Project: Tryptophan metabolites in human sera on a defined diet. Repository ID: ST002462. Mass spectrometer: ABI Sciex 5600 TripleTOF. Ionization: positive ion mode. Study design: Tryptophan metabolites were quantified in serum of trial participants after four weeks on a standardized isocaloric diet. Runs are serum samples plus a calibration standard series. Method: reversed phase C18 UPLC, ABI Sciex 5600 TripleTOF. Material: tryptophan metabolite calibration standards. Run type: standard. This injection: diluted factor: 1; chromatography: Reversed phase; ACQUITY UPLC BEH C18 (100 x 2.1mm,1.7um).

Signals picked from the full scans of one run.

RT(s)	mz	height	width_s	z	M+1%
1155	144.011	4.5e2	23	-	-
1157	61.011	3.9e2	16	-	-
1162	69.999	4.2e2	16	-	-
1162	108.970	3.3e2	18	-	-
1162	97.962	2.9e2	28	-	-
1162	84.004	2.8e2	14	-	-
1162	103.965	2.3e2	39	-	-
1164	279.127	3.0e2	9	-	-
1173	132.016	3.4e2	25	-	-
1178	190.954	6.5e2	14	-	-
1178	258.917	5.1e2	9	-	-
1178	162.014	3.5e2	16	-	-
1178	126.971	3.1e2	11	-	-
1178	99.977	3.1e2	39	-	-
1178	181.953	2.9e2	11	-	-
1178	196.910	2.7e2	14	-	-
1178	123.066	2.4e2	11	-	-
1178	225.984	2.4e2	14	-	-
1178	81.944	2.4e2	28	-	-
1178	172.881	2.4e2	14	-	-
